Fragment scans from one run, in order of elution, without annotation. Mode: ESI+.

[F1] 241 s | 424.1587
347.122 | 79
351.116 | 46
361.136 | 37
365.133 | 75
375.117 | 53
375.151 | 43
379.149 | 37
393.127 | 100
393.168 | 70
407.137 | 68

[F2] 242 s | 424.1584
329.101 | 34
347.122 | 69
351.118 | 38
365.134 | 54
375.117 | 36
379.147 | 44
393.127 | 100
393.173 | 71
407.138 | 55
407.187 | 51

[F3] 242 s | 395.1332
289.108 | 11
317.107 | 11
335.122 | 17
345.105 | 10
349.134 | 13
363.122 | 22
363.155 | 24
377.130 | 18
377.173 | 17
395.129 | 100

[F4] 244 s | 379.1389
301.109 | 8
305.111 | 8
319.126 | 18
329.108 | 7
333.141 | 12
347.123 | 26
347.160 | 14
361.138 | 18
361.174 | 12
379.144 | 100

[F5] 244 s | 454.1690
359.113 | 31
377.136 | 58
381.130 | 44
391.147 | 33
395.149 | 50
405.125 | 47
409.164 | 43
423.138 | 51
436.335 | 100
437.152 | 65

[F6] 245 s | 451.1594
327.121 | 33
355.121 | 32
359.121 | 32
373.136 | 63
377.133 | 48
391.148 | 64
401.130 | 39
405.167 | 43
419.141 | 100
433.155 | 97

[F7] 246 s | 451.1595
327.123 | 27
359.116 | 37
373.137 | 50
377.132 | 30
391.150 | 48
401.130 | 46
405.163 | 37
419.144 | 100
419.182 | 33
433.155 | 78

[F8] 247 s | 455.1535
327.282 | 13
377.133 | 19
391.151 | 11
395.151 | 15
405.120 | 14
423.138 | 19
436.335 | 51
437.149 | 19
437.336 | 17
455.148 | 100

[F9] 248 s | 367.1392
261.109 | 27
271.095 | 24
289.109 | 30
293.114 | 24
307.129 | 48
317.114 | 40
321.138 | 31
335.125 | 100
335.162 | 48
349.139 | 65

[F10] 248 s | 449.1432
357.140 | 5
371.115 | 7
375.156 | 7
389.126 | 8
403.140 | 6
417.118 | 8
417.171 | 10
431.133 | 8
431.184 | 8
449.141 | 100

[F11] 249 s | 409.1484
331.124 | 18
335.124 | 12
345.138 | 13
349.139 | 23
359.124 | 13
363.155 | 16
377.135 | 31
377.173 | 16
391.144 | 21
409.150 | 100

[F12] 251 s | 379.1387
301.108 | 10
305.110 | 9
315.124 | 7
319.125 | 17
333.140 | 11
347.122 | 24
347.160 | 15
361.134 | 17
361.175 | 9
379.141 | 100

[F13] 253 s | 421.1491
343.126 | 8
347.162 | 9
361.139 | 14
371.123 | 7
375.154 | 11
389.136 | 21
389.174 | 10
403.145 | 14
403.194 | 9
421.153 | 100

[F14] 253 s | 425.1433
319.115 | 9
329.102 | 9
347.117 | 12
365.134 | 15
375.114 | 10
379.148 | 9
393.126 | 20
393.172 | 14
407.138 | 15
425.140 | 100

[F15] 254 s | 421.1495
343.122 | 9
347.121 | 8
361.136 | 13
371.121 | 7
375.149 | 10
389.130 | 17
389.174 | 9
403.143 | 14
403.196 | 6
421.152 | 100

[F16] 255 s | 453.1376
361.140 | 53
375.114 | 45
375.157 | 53
379.149 | 43
393.168 | 47
403.152 | 56
409.142 | 44
421.163 | 100
435.120 | 70
435.177 | 85

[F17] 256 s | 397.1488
259.095 | 19
301.108 | 23
319.124 | 27
323.125 | 23
337.144 | 32
347.124 | 21
351.160 | 23
365.136 | 71
379.151 | 31
397.143 | 100

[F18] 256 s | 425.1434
347.114 | 17
361.134 | 11
365.133 | 16
375.115 | 10
375.157 | 13
393.125 | 24
393.173 | 19
407.135 | 13
407.190 | 13
425.139 | 100

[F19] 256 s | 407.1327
301.108 | 8
329.103 | 8
347.119 | 13
347.155 | 9
361.133 | 9
375.116 | 11
375.156 | 18
389.124 | 8
389.172 | 12
407.135 | 100

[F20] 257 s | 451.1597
355.116 | 8
359.118 | 7
373.138 | 10
391.150 | 14
401.130 | 8
405.165 | 9
419.139 | 18
419.183 | 7
433.156 | 14
451.166 | 100

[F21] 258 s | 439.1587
315.123 | 47
343.119 | 40
347.120 | 49
361.136 | 84
365.134 | 59
375.152 | 40
379.149 | 60
389.132 | 81
407.143 | 100
421.154 | 84

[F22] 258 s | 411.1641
319.128 | 36
333.096 | 39
333.141 | 47
337.141 | 50
347.116 | 35
351.118 | 38
351.159 | 66
361.142 | 35
379.152 | 100
393.172 | 61

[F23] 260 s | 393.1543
269.116 | 10
301.111 | 9
315.126 | 14
319.128 | 11
329.142 | 11
333.143 | 23
347.155 | 16
361.140 | 34
375.154 | 23
393.158 | 100

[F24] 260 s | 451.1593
345.136 | 8
359.116 | 7
373.134 | 9
377.127 | 8
391.147 | 13
401.129 | 9
405.164 | 6
419.144 | 20
433.156 | 14
451.165 | 100

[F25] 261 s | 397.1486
273.111 | 34
301.105 | 48
319.121 | 54
323.125 | 40
337.140 | 63
347.123 | 45
351.154 | 48
365.137 | 100
379.148 | 70
379.194 | 35

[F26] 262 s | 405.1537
299.127 | 9
327.126 | 9
331.122 | 8
341.139 | 10
345.099 | 8
345.140 | 16
359.152 | 12
373.137 | 21
387.150 | 16
405.159 | 100

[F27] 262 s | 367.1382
243.100 | 12
261.109 | 13
289.108 | 19
303.124 | 12
307.127 | 22
321.134 | 14
335.123 | 29
335.160 | 22
349.136 | 22
367.133 | 100

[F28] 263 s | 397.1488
259.095 | 17
301.107 | 22
319.120 | 20
323.127 | 20
337.140 | 32
347.123 | 17
365.138 | 48
365.175 | 16
379.145 | 28
397.151 | 100

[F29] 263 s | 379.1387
301.110 | 9
305.112 | 10
315.125 | 8
319.125 | 14
333.137 | 13
347.129 | 18
347.155 | 17
361.135 | 14
361.177 | 11
379.141 | 100

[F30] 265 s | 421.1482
315.125 | 6
343.124 | 9
357.139 | 7
361.137 | 11
375.151 | 10
389.134 | 15
389.174 | 9
403.147 | 12
403.191 | 8
421.152 | 100

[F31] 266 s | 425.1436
301.110 | 9
319.119 | 8
347.121 | 12
365.138 | 13
375.158 | 9
393.127 | 16
393.172 | 17
407.129 | 8
407.186 | 10
425.139 | 100

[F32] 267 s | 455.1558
243.101 | 66
317.104 | 53
363.118 | 72
377.134 | 92
381.131 | 56
391.150 | 56
395.147 | 59
405.128 | 57
423.136 | 100
437.152 | 85

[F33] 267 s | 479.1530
355.120 | 5
401.126 | 7
405.166 | 5
419.137 | 7
429.171 | 5
447.126 | 7
447.185 | 7
461.140 | 7
461.200 | 7
479.152 | 100

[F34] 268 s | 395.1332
271.096 | 9
289.104 | 9
317.105 | 13
335.114 | 13
335.161 | 9
363.116 | 11
363.157 | 20
377.129 | 11
377.176 | 11
395.128 | 100

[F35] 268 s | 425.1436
301.106 | 10
329.100 | 7
347.111 | 12
365.130 | 13
379.143 | 7
393.126 | 15
393.172 | 13
407.129 | 9
407.187 | 9
425.139 | 100

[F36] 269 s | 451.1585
327.122 | 5
359.120 | 7
373.131 | 8
391.148 | 10
401.126 | 6
405.160 | 7
419.139 | 14
419.192 | 7
433.151 | 11
451.164 | 100

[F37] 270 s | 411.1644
287.126 | 32
315.124 | 36
319.128 | 35
333.095 | 34
333.138 | 49
351.116 | 32
351.160 | 57
361.142 | 39
379.154 | 100
393.166 | 52

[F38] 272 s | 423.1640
285.113 | 34
317.105 | 31
331.125 | 32
345.140 | 46
349.137 | 37
363.109 | 36
363.156 | 52
391.151 | 100
405.112 | 33
405.163 | 61

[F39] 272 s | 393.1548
273.109 | 9
287.125 | 10
301.112 | 10
315.126 | 19
329.141 | 12
333.142 | 21
347.157 | 11
361.140 | 26
375.152 | 20
393.155 | 100

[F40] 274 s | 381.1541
257.117 | 18
275.126 | 17
285.112 | 16
289.111 | 18
303.125 | 16
317.139 | 18
321.143 | 28
349.140 | 44
363.149 | 31
381.150 | 100

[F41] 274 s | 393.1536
273.111 | 10
287.127 | 13
301.107 | 11
315.124 | 15
329.138 | 13
333.138 | 21
347.151 | 17
361.137 | 25
375.146 | 23
393.156 | 100

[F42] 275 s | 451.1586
345.139 | 6
359.117 | 5
373.134 | 8
391.146 | 8
401.128 | 6
405.159 | 8
419.139 | 12
419.193 | 6
433.151 | 10
451.164 | 100

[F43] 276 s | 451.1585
313.109 | 6
345.138 | 6
373.133 | 8
391.146 | 9
401.124 | 5
405.161 | 6
419.139 | 13
419.194 | 7
433.152 | 10
451.164 | 100

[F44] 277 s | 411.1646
287.127 | 41
305.099 | 44
315.122 | 49
333.097 | 39
333.139 | 60
337.141 | 39
351.118 | 44
351.161 | 70
379.152 | 100
393.170 | 73

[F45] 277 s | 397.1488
259.096 | 16
273.111 | 23
291.121 | 17
301.106 | 16
319.119 | 23
337.134 | 23
347.114 | 18
365.138 | 24
379.154 | 15
397.143 | 100

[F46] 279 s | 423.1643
285.112 | 33
327.125 | 38
331.119 | 46
345.139 | 61
349.136 | 42
363.154 | 61
373.138 | 43
377.167 | 40
391.151 | 100
405.159 | 64

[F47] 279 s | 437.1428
359.112 | 6
375.139 | 5
377.124 | 6
377.174 | 5
391.140 | 5
405.118 | 7
405.169 | 9
419.137 | 7
419.184 | 8
437.139 | 100

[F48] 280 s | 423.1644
299.127 | 48
327.123 | 55
331.122 | 43
345.135 | 69
349.139 | 57
363.108 | 44
363.156 | 64
377.164 | 44
391.150 | 100
405.162 | 66

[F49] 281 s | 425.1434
301.107 | 8
319.116 | 8
347.111 | 8
351.160 | 8
361.134 | 8
365.127 | 9
365.174 | 10
393.120 | 11
393.172 | 12
425.138 | 100

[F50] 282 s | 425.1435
301.107 | 10
319.117 | 9
333.142 | 8
347.110 | 11
347.162 | 9
365.134 | 10
393.123 | 10
393.172 | 14
407.128 | 8
425.137 | 100

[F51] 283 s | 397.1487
259.095 | 11
273.110 | 10
291.122 | 10
301.106 | 13
319.116 | 16
337.137 | 16
347.114 | 10
365.137 | 16
379.137 | 13
397.144 | 100

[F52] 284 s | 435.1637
311.127 | 54
329.139 | 60
343.121 | 48
357.135 | 69
375.150 | 83
385.132 | 46
389.163 | 56
391.135 | 54
403.148 | 100
417.159 | 72

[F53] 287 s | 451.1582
327.125 | 4
359.115 | 5
373.135 | 7
389.160 | 5
391.144 | 7
419.138 | 9
419.189 | 6
433.149 | 7
433.207 | 5
451.162 | 100

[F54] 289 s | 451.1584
313.108 | 5
327.122 | 5
345.134 | 5
355.117 | 5
359.112 | 5
373.131 | 7
391.147 | 7
419.136 | 9
433.150 | 8
451.162 | 100

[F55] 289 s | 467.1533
51.906 | 5
329.102 | 3
343.116 | 4
361.133 | 3
389.128 | 4
407.138 | 4
435.123 | 6
435.175 | 4
449.139 | 6
467.150 | 100

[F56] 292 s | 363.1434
243.100 | 8
257.116 | 13
271.132 | 9
285.114 | 14
299.130 | 8
303.127 | 17
317.142 | 15
331.127 | 14
345.137 | 16
363.148 | 100

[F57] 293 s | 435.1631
311.128 | 47
329.140 | 67
343.121 | 50
357.137 | 85
361.132 | 59
375.149 | 92
389.163 | 55
391.135 | 49
403.148 | 100
417.159 | 86

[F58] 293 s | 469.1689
341.103 | 7
373.130 | 8
377.128 | 10
391.150 | 9
409.161 | 8
419.145 | 7
423.180 | 6
437.158 | 12
451.167 | 10
469.173 | 100

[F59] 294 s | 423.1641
299.127 | 68
317.138 | 58
327.122 | 57
331.120 | 57
345.136 | 83
349.134 | 55
363.150 | 100
379.136 | 56
391.150 | 100
405.158 | 62

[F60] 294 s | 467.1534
51.906 | 6
329.103 | 5
405.150 | 4
407.136 | 5
417.170 | 4
435.134 | 4
435.181 | 6
449.142 | 7
449.202 | 4
467.148 | 100

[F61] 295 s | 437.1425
285.112 | 5
345.134 | 6
359.112 | 7
359.150 | 7
377.122 | 6
405.117 | 7
405.168 | 12
419.126 | 7
419.181 | 7
437.137 | 100

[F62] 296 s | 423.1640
285.110 | 55
299.125 | 51
317.140 | 57
327.125 | 56
345.136 | 92
349.135 | 57
363.153 | 72
377.162 | 54
391.146 | 100
405.159 | 68

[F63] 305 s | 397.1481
231.101 | 14
273.110 | 14
277.105 | 13
287.091 | 12
301.106 | 14
305.100 | 13
319.115 | 18
337.134 | 13
365.140 | 14
397.143 | 100

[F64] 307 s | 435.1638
311.129 | 6
315.125 | 7
329.140 | 7
343.121 | 6
357.136 | 11
375.149 | 10
389.161 | 7
403.144 | 11
417.154 | 8
435.169 | 100

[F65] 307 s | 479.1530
359.114 | 53
387.150 | 49
401.169 | 52
419.131 | 64
429.165 | 60
435.164 | 49
447.119 | 59
447.177 | 100
461.134 | 78
461.196 | 57

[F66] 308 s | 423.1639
285.111 | 10
299.127 | 10
327.121 | 9
331.118 | 10
345.134 | 15
363.148 | 13
373.128 | 11
391.147 | 14
405.155 | 11
423.170 | 100

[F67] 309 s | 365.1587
245.115 | 18
259.093 | 19
259.132 | 18
287.126 | 31
301.143 | 20
305.137 | 22
319.155 | 23
333.141 | 25
347.150 | 29
365.162 | 100

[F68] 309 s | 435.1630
297.112 | 6
329.138 | 7
339.122 | 6
357.135 | 10
375.145 | 10
385.129 | 6
389.160 | 7
403.144 | 9
417.156 | 8
435.169 | 100

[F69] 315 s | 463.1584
343.118 | 3
385.125 | 4
403.137 | 4
417.154 | 3
419.169 | 3
431.132 | 5
431.190 | 3
445.141 | 5
445.202 | 4
463.156 | 100

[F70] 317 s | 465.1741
327.122 | 61
359.148 | 57
373.127 | 60
387.144 | 64
403.177 | 54
405.162 | 66
421.139 | 71
433.113 | 58
433.158 | 100
447.169 | 87

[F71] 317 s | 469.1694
285.114 | 7
331.120 | 8
363.156 | 7
377.132 | 5
391.151 | 9
409.159 | 8
423.177 | 6
437.161 | 8
451.175 | 6
469.174 | 100

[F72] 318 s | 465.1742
313.144 | 44
327.120 | 49
355.120 | 43
359.147 | 55
369.131 | 47
387.146 | 61
391.143 | 54
421.139 | 57
433.156 | 100
447.167 | 74

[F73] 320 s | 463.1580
357.132 | 3
385.126 | 3
389.170 | 4
403.136 | 4
419.167 | 4
431.133 | 6
431.187 | 4
445.141 | 6
445.202 | 3
463.155 | 100

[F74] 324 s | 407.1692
287.127 | 12
301.109 | 12
301.138 | 12
315.124 | 13
329.103 | 11
329.140 | 18
347.151 | 13
375.150 | 15
389.163 | 15
407.173 | 100

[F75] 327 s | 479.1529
313.109 | 4
341.140 | 4
355.156 | 4
387.143 | 4
401.162 | 4
435.160 | 5
447.131 | 5
447.175 | 7
461.191 | 5
479.157 | 100

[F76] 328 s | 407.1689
287.127 | 13
301.141 | 12
315.123 | 13
329.138 | 19
347.113 | 12
347.152 | 17
361.165 | 16
375.148 | 19
389.159 | 16
407.174 | 100

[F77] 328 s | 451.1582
313.107 | 5
327.123 | 6
345.135 | 5
359.113 | 4
373.129 | 6
391.137 | 5
419.128 | 5
419.185 | 4
433.145 | 5
451.156 | 100

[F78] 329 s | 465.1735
299.128 | 63
327.124 | 71
355.118 | 48
369.131 | 62
373.126 | 63
387.140 | 81
405.160 | 70
421.138 | 59
433.151 | 85
447.166 | 100

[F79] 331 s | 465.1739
327.125 | 4
341.140 | 5
345.136 | 3
369.135 | 4
387.145 | 4
405.155 | 4
421.138 | 3
433.152 | 7
447.168 | 6
465.180 | 100

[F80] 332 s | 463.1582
343.121 | 3
357.132 | 4
371.149 | 3
385.128 | 3
403.136 | 4
403.183 | 3
419.166 | 4
431.129 | 4
445.154 | 4
463.154 | 100

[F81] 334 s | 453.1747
287.126 | 56
315.125 | 61
329.139 | 67
343.119 | 62
357.135 | 79
375.141 | 100
379.141 | 57
393.158 | 70
403.135 | 61
421.153 | 60

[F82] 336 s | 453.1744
297.111 | 84
315.122 | 86
329.138 | 83
343.118 | 93
357.134 | 100
361.130 | 98
375.145 | 97
403.136 | 73
421.154 | 88
435.168 | 91

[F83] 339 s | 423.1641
257.116 | 8
285.111 | 9
303.123 | 9
317.138 | 9
331.119 | 9
345.134 | 12
363.146 | 11
391.139 | 7
405.153 | 11
423.166 | 100

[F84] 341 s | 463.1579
325.143 | 3
357.131 | 3
385.125 | 3
385.166 | 4
403.136 | 3
419.165 | 4
431.129 | 5
445.138 | 4
445.194 | 3
463.152 | 100

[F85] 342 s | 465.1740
299.127 | 3
327.123 | 5
355.119 | 4
359.152 | 4
373.127 | 4
387.145 | 6
405.156 | 5
433.150 | 6
447.164 | 5
465.179 | 100

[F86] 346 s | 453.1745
315.121 | 10
329.138 | 9
343.117 | 8
357.132 | 10
361.127 | 7
375.143 | 11
393.157 | 8
421.155 | 9
435.165 | 8
453.180 | 100

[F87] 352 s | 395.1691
271.133 | 22
285.111 | 22
289.143 | 21
299.126 | 24
303.122 | 22
317.137 | 38
335.149 | 29
345.131 | 20
377.161 | 23
395.174 | 100

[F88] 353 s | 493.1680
355.116 | 3
369.134 | 3
383.151 | 3
397.166 | 3
415.185 | 3
449.179 | 4
461.136 | 4
475.160 | 4
475.209 | 3
493.163 | 100

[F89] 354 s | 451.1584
299.128 | 4
331.118 | 4
341.140 | 4
359.114 | 4
373.126 | 5
373.167 | 5
391.136 | 5
419.128 | 6
433.139 | 5
451.153 | 100

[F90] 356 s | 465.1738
299.129 | 3
327.124 | 4
341.141 | 4
345.132 | 4
355.119 | 3
373.131 | 4
387.142 | 4
433.148 | 6
447.161 | 6
465.176 | 100

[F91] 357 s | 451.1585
313.105 | 4
313.142 | 4
341.137 | 5
355.153 | 5
359.109 | 5
373.126 | 4
373.164 | 5
391.133 | 5
419.127 | 5
451.152 | 100

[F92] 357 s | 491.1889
325.144 | 61
335.129 | 67
353.139 | 64
371.148 | 60
381.134 | 57
385.162 | 60
395.151 | 63
431.171 | 69
459.172 | 84
473.181 | 100

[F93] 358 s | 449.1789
311.127 | 78
325.143 | 82
329.138 | 85
343.153 | 78
357.135 | 85
371.149 | 100
389.160 | 99
405.150 | 66
417.159 | 72
431.171 | 78

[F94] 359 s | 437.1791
285.110 | 63
299.127 | 70
317.138 | 68
327.122 | 81
331.150 | 62
341.138 | 77
345.133 | 87
359.149 | 100
377.162 | 91
405.159 | 72

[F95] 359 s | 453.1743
287.128 | 8
301.106 | 7
329.138 | 8
343.116 | 8
357.133 | 8
361.129 | 8
375.144 | 8
393.156 | 11
421.149 | 8
453.178 | 100

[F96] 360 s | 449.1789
283.132 | 52
311.130 | 64
325.144 | 58
329.140 | 56
343.155 | 69
357.135 | 64
371.151 | 100
389.160 | 76
417.158 | 71
431.172 | 64

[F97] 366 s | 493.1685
355.152 | 59
369.131 | 56
415.131 | 49
415.181 | 54
433.143 | 58
449.175 | 85
461.135 | 100
461.199 | 55
475.158 | 49
475.210 | 53

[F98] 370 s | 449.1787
311.127 | 6
325.142 | 5
329.138 | 6
339.123 | 5
343.154 | 5
357.131 | 5
371.148 | 7
389.162 | 7
417.156 | 6
449.184 | 100

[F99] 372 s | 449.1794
311.128 | 6
329.139 | 6
339.123 | 5
343.154 | 6
353.140 | 5
357.135 | 7
371.151 | 8
389.160 | 7
417.156 | 6
449.185 | 100

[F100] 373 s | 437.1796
285.112 | 54
299.128 | 78
313.144 | 64
327.124 | 68
341.140 | 81
345.135 | 64
359.152 | 100
377.162 | 84
405.155 | 79
419.173 | 58

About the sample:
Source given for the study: environmental samples
MS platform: Q Exactive
Setting: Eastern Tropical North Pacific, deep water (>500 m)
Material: deep seawater dissolved organic matter
Title: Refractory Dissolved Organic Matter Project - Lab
